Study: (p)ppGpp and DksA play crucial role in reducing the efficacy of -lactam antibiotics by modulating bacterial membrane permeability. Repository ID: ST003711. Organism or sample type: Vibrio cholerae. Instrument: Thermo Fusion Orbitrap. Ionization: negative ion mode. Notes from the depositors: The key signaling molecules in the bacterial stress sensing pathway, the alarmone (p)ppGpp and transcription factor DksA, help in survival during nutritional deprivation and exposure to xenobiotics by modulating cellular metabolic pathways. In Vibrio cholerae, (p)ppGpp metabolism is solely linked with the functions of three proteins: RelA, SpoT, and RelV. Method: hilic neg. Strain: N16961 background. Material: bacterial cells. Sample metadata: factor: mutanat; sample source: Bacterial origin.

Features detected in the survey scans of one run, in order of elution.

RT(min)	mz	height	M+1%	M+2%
20.11	424.8023	1.3e4	-	-
20.11	318.8644	1.0e4	-	-
20.11	432.8154	9.5e3	-	-
20.11	442.8258	7.5e3	-	-
20.11	108.0214	6.1e3	-	-
20.11	640.7199	5.2e3	-	-
20.14	158.9700	5.5e4	-	-
20.14	408.8283	1.1e4	-	-
20.14	508.7455	6.9e3	-	-
20.14	396.8388	6.5e3	-	-
20.14	434.7947	5.2e3	-	-
20.14	588.7513	5.1e3	-	-
20.14	336.8880	4.8e3	-	-
20.17	101.0606	4.7e4	-	-
20.17	238.8594	1.0e4	-	-
20.17	540.7455	7.3e3	-	-
20.17	530.7925	5.0e3	-	-
20.17	157.0519	4.9e3	-	-
20.20	160.9493	2.3e4	-	-
20.20	296.8825	2.1e4	-	-
20.20	372.8126	1.0e4	-	-
20.20	127.0763	6.6e3	-	-
20.20	542.7251	5.4e3	-	-
20.20	544.7405	4.6e3	-	-
20.22	392.7971	8.7e3	-	-
20.25	254.8907	8.3e3	-	-
20.25	468.7922	7.5e3	-	-
20.28	360.3122	5.2e4	25	-
20.28	410.7686	8.6e3	-	-
20.28	506.8053	8.3e3	-	-
20.28	582.6782	6.5e3	-	-
20.28	426.8007	6.0e3	-	-
20.28	492.7717	5.7e3	-	-
20.31	334.8384	2.1e4	-	-
20.31	442.7684	1.7e4	-	-
20.31	350.8697	1.5e4	-	-
20.31	346.2965	9.1e3	-	-
20.31	482.7610	7.5e3	-	-
20.31	502.7244	7.1e3	-	-
20.31	544.7222	5.7e3	-	-
20.31	470.7899	4.7e3	-	-
20.34	98.9667	5.4e4	-	-
20.34	236.8613	4.1e4	-	-
20.34	136.8916	2.5e4	-	-
20.34	344.7913	2.5e4	-	-
20.34	159.9652	2.0e4	-	-
20.34	310.8514	1.7e4	-	-
20.34	506.7480	9.1e3	-	-
20.34	274.8355	8.8e3	-	-
20.34	416.8412	8.8e3	-	-
20.34	136.9414	6.0e3	-	-
20.37	212.9574	9.0e3	-	-
20.40	114.9801	5.3e4	-	-
20.40	326.8252	2.3e4	-	-
20.40	116.9594	1.5e4	-	-
20.40	117.9546	9.1e3	-	-
20.40	312.8487	8.6e3	-	-
20.40	482.7036	7.5e3	-	-
20.40	386.7814	7.2e3	-	-
20.40	336.8177	6.6e3	-	-
20.40	476.6877	6.6e3	-	-
20.40	298.8617	6.1e3	-	-
20.40	446.7452	5.9e3	-	-
20.40	468.7270	5.5e3	-	-
20.40	298.8806	5.5e3	-	-
20.43	272.8381	1.9e4	-	-
20.43	94.9804	1.9e4	-	-
20.43	426.7940	1.0e4	-	-
20.43	384.7839	8.3e3	-	-
20.43	294.8199	8.0e3	-	-
20.43	155.0713	4.8e3	-	-
20.46	212.8741	1.6e4	-	-
20.46	444.7658	1.5e4	-	-
20.46	328.8228	1.3e4	-	-
20.46	312.7915	9.0e3	-	-
20.46	386.7240	7.7e3	-	-
20.46	524.7718	6.5e3	-	-
20.46	446.7635	6.0e3	-	-
20.46	354.8412	5.7e3	-	-
20.46	580.6805	5.5e3	-	-
20.46	372.7943	5.3e3	-	-
20.46	394.7946	5.3e3	-	-
20.46	452.8183	4.9e3	-	-
20.49	220.8873	1.4e4	-	-
20.49	540.6625	5.9e3	-	-
20.49	78.9187	5.8e3	-	-
20.49	134.8647	5.6e3	-	-
20.49	116.9783	5.3e3	-	-
20.52	230.8453	1.4e4	-	-
20.52	428.7917	9.2e3	-	-
20.52	112.0232	5.0e3	-	-
20.55	157.1233	3.7e4	-	-
20.55	370.8150	1.8e4	-	-
20.55	400.7578	1.4e4	-	-
20.55	92.9327	6.1e3	-	-
20.58	346.7887	2.4e4	-	-
20.58	348.7863	1.0e4	-	-
20.58	458.7166	6.6e3	-	-
20.58	410.8263	5.7e3	-	-
20.58	212.0751	4.9e3	-	-
